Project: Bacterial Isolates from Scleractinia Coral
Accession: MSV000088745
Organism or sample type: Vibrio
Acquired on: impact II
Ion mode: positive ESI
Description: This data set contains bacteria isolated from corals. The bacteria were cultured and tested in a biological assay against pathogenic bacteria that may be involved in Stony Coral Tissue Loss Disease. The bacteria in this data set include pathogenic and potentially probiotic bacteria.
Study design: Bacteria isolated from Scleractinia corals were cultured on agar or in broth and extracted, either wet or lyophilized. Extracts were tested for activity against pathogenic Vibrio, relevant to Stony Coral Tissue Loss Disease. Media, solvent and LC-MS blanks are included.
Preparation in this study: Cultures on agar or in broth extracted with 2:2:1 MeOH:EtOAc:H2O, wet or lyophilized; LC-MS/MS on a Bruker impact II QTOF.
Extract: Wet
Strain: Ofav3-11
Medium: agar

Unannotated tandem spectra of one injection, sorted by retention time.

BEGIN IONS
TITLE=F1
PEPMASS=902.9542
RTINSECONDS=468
72.0803 5
199.1430 12
245.1128 100
END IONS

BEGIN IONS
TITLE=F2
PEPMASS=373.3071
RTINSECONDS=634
126.0548 17
209.1287 79
218.1291 41
292.2023 100
302.1871 79
END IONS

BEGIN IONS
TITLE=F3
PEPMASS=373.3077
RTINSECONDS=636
115.0864 28
209.1286 74
292.2020 100
302.1875 66
END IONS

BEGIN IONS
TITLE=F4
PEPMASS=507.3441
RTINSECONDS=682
147.0915 31
281.1494 49
373.2846 4
507.3422 100
END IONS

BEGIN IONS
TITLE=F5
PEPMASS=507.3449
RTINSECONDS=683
147.0915 40
281.1495 62
373.2849 5
507.3423 100
END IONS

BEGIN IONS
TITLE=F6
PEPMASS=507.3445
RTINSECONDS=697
147.0918 38
281.1498 61
373.2855 6
507.3429 100
END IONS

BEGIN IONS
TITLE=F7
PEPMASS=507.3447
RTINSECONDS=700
147.0918 32
281.1499 50
505.2527 4
507.3429 100
END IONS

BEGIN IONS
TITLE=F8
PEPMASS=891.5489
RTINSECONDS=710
155.0097 6
216.0633 10
299.2582 73
311.2589 74
422.2670 4
440.2776 75
452.2776 100
891.5463 27
END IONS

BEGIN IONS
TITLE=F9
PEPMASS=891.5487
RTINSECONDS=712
155.0105 6
216.0634 9
268.2636 5
299.2584 75
311.2580 83
440.2769 84
452.2770 100
891.5449 32
END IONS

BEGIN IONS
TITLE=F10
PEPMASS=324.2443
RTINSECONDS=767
94.0655 16
136.0758 4
178.1227 11
220.1698 100
221.1732 24
304.2267 10
322.2383 40
END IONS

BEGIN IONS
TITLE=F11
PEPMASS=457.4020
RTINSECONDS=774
70.0651 15
97.1010 5
112.0757 7
116.0708 51
457.3997 100
END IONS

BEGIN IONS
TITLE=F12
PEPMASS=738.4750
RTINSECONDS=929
83.0864 3
97.1000 3
287.2042 100
597.4536 12
738.4718 35
END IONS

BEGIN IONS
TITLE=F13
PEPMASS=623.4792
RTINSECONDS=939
125.9915 3
269.9373 4
289.9433 7
304.2288 6
331.9536 12
351.9589 7
386.3045 20
393.9712 14
540.0048 26
623.4780 100
END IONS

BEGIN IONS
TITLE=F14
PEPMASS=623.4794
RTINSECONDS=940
289.9442 4
304.2263 7
331.9538 8
372.2912 13
386.3056 22
393.9706 9
455.9884 6
540.0059 15
623.4769 100
END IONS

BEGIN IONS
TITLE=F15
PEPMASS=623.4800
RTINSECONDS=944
304.2263 5
372.2904 15
386.3067 16
393.9716 5
540.0052 8
623.4771 100
END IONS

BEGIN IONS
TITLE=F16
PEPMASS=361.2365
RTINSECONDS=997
81.0702 16
108.0806 100
152.1076 16
278.2122 73
END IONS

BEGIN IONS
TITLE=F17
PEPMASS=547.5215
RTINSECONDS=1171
95.0848 3
210.1853 100
227.2123 15
547.5192 18
END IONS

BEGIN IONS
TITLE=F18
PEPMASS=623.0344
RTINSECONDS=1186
320.2584 100
455.9881 15
540.0073 40
END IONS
